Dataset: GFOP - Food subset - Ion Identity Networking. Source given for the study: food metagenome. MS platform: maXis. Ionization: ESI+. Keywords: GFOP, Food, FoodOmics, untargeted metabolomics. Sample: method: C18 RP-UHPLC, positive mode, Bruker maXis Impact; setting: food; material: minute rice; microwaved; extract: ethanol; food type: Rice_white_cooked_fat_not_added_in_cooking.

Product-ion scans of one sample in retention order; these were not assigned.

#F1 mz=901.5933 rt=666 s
87.0446  39
99.0833  19
175.1309  17
200.1224  28
229.1403  20
417.2496  37
475.2950  26
533.3278  34
649.4205  44
650.4244  16
881.5871  25
899.1226  19
899.6152  26
901.5972  999

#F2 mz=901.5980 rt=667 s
87.0447  21
175.1319  17
359.2016  20
417.2479  25
475.2823  20
533.3253  19
591.3692  36
649.4114  23
707.4545  34
708.4594  18
823.5428  31
899.1071  23
899.6165  20
901.5975  999

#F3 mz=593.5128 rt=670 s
109.1017  84
123.1159  57
135.1151  42
239.2386  47
245.2258  41
263.2376  145
310.3028  45
313.2743  999
314.2757  141
337.2763  588
338.2807  181
575.5009  136
576.5192  80
590.4355  45

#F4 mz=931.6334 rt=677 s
99.0795  17
337.1750  17
359.2043  19
475.2887  26
533.3365  19
591.3730  28
601.5164  22
649.4190  30
707.4501  20
708.4645  17
765.4972  27
823.5486  23
907.6174  26
931.6307  999

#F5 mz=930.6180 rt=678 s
99.0812  17
175.1304  17
200.1235  33
417.2455  16
533.3295  17
649.4149  27
707.4498  28
708.4607  21
765.4954  32
881.5808  20
907.6202  23
928.1541  25
928.6420  18
930.6188  999

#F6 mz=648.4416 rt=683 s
647.4415  131
647.7606  149
648.1074  796
648.4416  999
648.7747  490

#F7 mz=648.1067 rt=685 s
380.2549  45
438.2793  29
648.1065  999

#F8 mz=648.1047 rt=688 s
337.1021  20
380.2472  26
438.2940  16
467.3029  17
505.3348  16
632.0880  16
632.4199  17
648.1053  999

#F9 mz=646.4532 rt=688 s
389.2446  842
409.2681  960
447.2819  950
467.3105  842
496.3273  999
505.3398  891

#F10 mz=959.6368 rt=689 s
99.0835  24
200.1201  37
475.2828  34
577.5109  31
605.5503  81
649.3989  23
765.5096  22
881.5741  28
957.1622  38
957.6620  30
959.6375  999

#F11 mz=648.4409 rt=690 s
337.1032  18
389.2364  16
438.2821  16
447.2977  17
467.3103  17
621.4169  17
632.4247  39
648.4395  999

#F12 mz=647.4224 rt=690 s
389.2524  93
467.3112  78
533.3284  60
632.4284  56
647.4251  999

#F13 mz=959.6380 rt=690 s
175.1369  30
533.3360  25
577.4894  27
577.5282  26
591.3742  42
601.5191  34
603.5314  35
605.5546  77
606.5579  34
607.5477  25
765.5030  40
881.6027  26
957.1674  37
959.6432  999

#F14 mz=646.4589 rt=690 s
157.1023  666
409.2609  775
447.2791  651
632.0831  999
632.7499  976

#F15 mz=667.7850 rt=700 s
389.2482  33
651.7726  49
667.7887  999

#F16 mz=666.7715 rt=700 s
651.4413  76
652.4343  72
666.7719  999

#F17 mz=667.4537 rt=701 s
311.2946  24
389.2545  24
438.2878  27
447.2949  21
467.8123  24
651.4174  23
667.4498  999

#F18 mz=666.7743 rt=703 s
389.2525  65
438.2838  65
495.2665  59
525.8646  57
621.4211  83
651.7895  91
652.1044  89
666.7693  999

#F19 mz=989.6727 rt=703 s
986.6615  38
989.6694  999

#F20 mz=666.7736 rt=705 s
99.0819  61
311.2961  78
380.2469  61
389.2520  87
409.2784  83
438.3027  74
467.8154  71
652.1041  92
663.4816  63
664.5137  57
666.7714  999

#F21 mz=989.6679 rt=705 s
157.1277  45
989.6755  999

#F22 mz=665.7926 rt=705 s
136.0629  699
380.2464  640
389.2528  561
409.2721  555
438.2832  888
438.7919  614
551.3420  607
651.4329  999
652.0992  555

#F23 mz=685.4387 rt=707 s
683.4368  12
685.4364  999

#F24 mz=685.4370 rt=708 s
685.4371  999

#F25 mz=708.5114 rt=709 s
439.2036  85
495.2665  641
496.2698  172
497.2680  36
551.3293  832
552.3338  364
553.3337  57
607.3925  999
608.3948  433
609.3981  78
663.4537  917
664.4570  444
665.4624  99
708.5144  40

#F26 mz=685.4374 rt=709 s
685.4370  999

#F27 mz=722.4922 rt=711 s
495.2655  100
496.2708  37
551.3282  157
552.3331  56
607.3923  133
608.3972  56
663.4543  115
664.4580  52
685.4374  999
686.4418  255

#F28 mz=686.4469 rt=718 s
452.2863  52
683.4435  59
686.4499  999

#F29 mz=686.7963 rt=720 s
389.2579  24
686.8000  999

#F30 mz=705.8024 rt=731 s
705.4674  862
705.7987  999
706.1370  765

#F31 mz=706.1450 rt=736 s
467.3061  70
706.1450  999

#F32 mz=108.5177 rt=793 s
57.9381  999
74.9387  285
88.0060  461
97.0117  678
99.9467  356
101.9498  362
106.0157  584
